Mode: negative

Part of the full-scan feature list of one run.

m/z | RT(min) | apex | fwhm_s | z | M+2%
465.350 | 17.55 | 4.1e2 | 7 | 1 | -
1090.846 | 17.55 | 7.3e1 | 9 | - | -
683.511 | 17.57 | 1.7e2 | 2 | - | -
1103.841 | 17.58 | 7.3e1 | 7 | - | -
114.938 | 17.61 | 2.3e2 | 6 | - | -
203.874 | 17.61 | 1.4e2 | 5 | - | -
205.871 | 17.61 | 1.3e2 | 4 | - | -
466.346 | 17.62 | 9.7e1 | 3 | - | -
1103.854 | 17.63 | 9.0e1 | 5 | - | -
669.495 | 17.64 | 1.1e3 | 5 | 1 | 15
967.806 | 17.64 | 1.9e2 | 21 | - | -
684.516 | 17.64 | 9.8e1 | 14 | - | -
805.622 | 17.64 | 9.6e1 | 18 | - | -
769.424 | 17.65 | 6.8e1 | 6 | 1 | -
685.516 | 17.66 | 3.4e2 | 7 | 1 | -
686.516 | 17.66 | 1.7e2 | 8 | - | -
901.682 | 17.66 | 1.2e2 | 7 | 1 | -
1149.874 | 17.67 | 9.2e1 | 16 | - | -
1101.838 | 17.67 | 8.5e1 | 21 | 1 | -
683.507 | 17.68 | 1.9e2 | 12 | - | -
573.436 | 17.68 | 9.2e1 | 11 | 1 | -
966.803 | 17.69 | 4.1e2 | 28 | - | -
902.689 | 17.69 | 8.5e1 | 4 | - | -
885.679 | 17.70 | 2.8e2 | 11 | 1 | -
979.783 | 17.71 | 2.2e2 | 23 | 1 | -
963.779 | 17.71 | 9.3e1 | 21 | - | -
1105.863 | 17.72 | 1.1e3 | 59 | 1 | 38
965.800 | 17.72 | 5.9e2 | 26 | - | -
529.429 | 17.72 | 4.8e2 | 7 | 1 | 10
1103.842 | 17.72 | 8.2e1 | 10 | 1 | -
1000.819 | 17.72 | 7.2e1 | 16 | - | -
1129.858 | 17.72 | 7.1e1 | 8 | - | -
916.666 | 17.72 | 1.7e2 | 12 | 1 | 37
1148.876 | 17.72 | 1.6e2 | 15 | - | -
1131.854 | 17.72 | 7.4e1 | 24 | - | -
887.675 | 17.73 | 2.3e2 | 11 | 1 | -
629.461 | 17.73 | 6.9e1 | 4 | - | -
697.483 | 17.75 | 2.3e3 | 5 | 1 | 15
915.664 | 17.75 | 2.5e2 | 12 | - | -
719.472 | 17.75 | 1.7e2 | 6 | 1 | -
901.672 | 17.75 | 1.2e2 | 7 | - | -
871.662 | 17.75 | 6.9e1 | 5 | - | -
797.405 | 17.76 | 1.8e2 | 5 | 1 | -
670.511 | 17.76 | 1.5e2 | 4 | - | -
1091.840 | 17.76 | 1.2e2 | 13 | 1 | -
613.430 | 17.77 | 2.6e2 | 6 | 1 | -
655.508 | 17.77 | 7.0e1 | 3 | - | -
812.576 | 17.81 | 3.0e2 | 3 | - | -
190.930 | 17.82 | 9.3e2 | 3 | - | -
613.706 | 17.82 | 2.6e2 | 3 | - | -
578.719 | 17.82 | 2.5e2 | 2 | - | -
461.792 | 17.82 | 2.0e2 | 3 | - | -
730.617 | 17.82 | 1.5e2 | 3 | - | -
574.712 | 17.82 | 1.4e2 | 3 | - | -
531.721 | 17.82 | 1.4e2 | 3 | - | -
681.643 | 17.82 | 1.2e2 | 3 | - | -
417.807 | 17.82 | 1.2e2 | 3 | - | -
833.548 | 17.82 | 9.4e1 | 5 | - | -
146.939 | 17.83 | 4.3e2 | 4 | - | -
656.696 | 17.83 | 3.9e2 | 3 | - | -
728.620 | 17.83 | 1.8e2 | 4 | - | -
387.796 | 17.83 | 1.6e2 | 3 | - | -
504.718 | 17.83 | 1.2e2 | 3 | - | -
687.642 | 17.83 | 1.2e2 | 3 | - | -
651.650 | 17.83 | 1.1e2 | 3 | - | -
572.707 | 17.83 | 1.0e2 | 4 | - | -
418.795 | 17.83 | 1.0e2 | 4 | - | -
162.936 | 17.83 | 1.0e2 | 3 | - | -
538.714 | 17.83 | 9.3e1 | 3 | - | -
525.715 | 17.83 | 9.2e1 | 4 | - | -
466.788 | 17.83 | 8.2e1 | 2 | - | -
611.709 | 17.83 | 2.9e2 | 4 | - | -
420.792 | 17.83 | 2.3e2 | 4 | - | -
566.717 | 17.83 | 1.6e2 | 4 | - | -
683.642 | 17.83 | 1.4e2 | 3 | - | -
492.725 | 17.83 | 1.0e2 | 5 | - | -
230.873 | 17.83 | 9.1e1 | 3 | - | -
186.883 | 17.83 | 8.9e1 | 3 | - | -
217.865 | 17.84 | 1.6e2 | 3 | - | -
218.871 | 17.84 | 1.4e2 | 4 | - | -
541.712 | 17.84 | 1.4e2 | 4 | - | -
347.797 | 17.84 | 1.2e2 | 2 | - | -
570.712 | 17.85 | 1.7e2 | 4 | - | -
716.640 | 17.85 | 8.6e1 | 3 | - | -
755.574 | 17.85 | 8.1e1 | 3 | - | -
263.871 | 17.86 | 2.0e2 | 3 | - | -
173.873 | 17.86 | 1.8e2 | 3 | - | -
644.625 | 17.87 | 7.0e1 | 4 | - | -
136.912 | 17.88 | 9.1e1 | 8 | - | -
170.876 | 17.88 | 7.9e1 | 4 | - | -
162.840 | 17.89 | 4.2e2 | 2 | - | -
141.872 | 17.89 | 1.5e2 | 2 | - | -
122.896 | 17.89 | 1.0e2 | 3 | - | -
143.868 | 17.89 | 9.1e1 | 2 | - | -
103.923 | 17.90 | 8.3e1 | 6 | - | -
297.828 | 17.90 | 7.0e1 | 5 | - | -
654.651 | 17.91 | 1.0e2 | 5 | - | -
116.930 | 17.91 | 8.9e1 | 8 | - | -
656.712 | 17.93 | 6.8e1 | 4 | - | -
469.780 | 17.94 | 9.8e1 | 3 | - | -
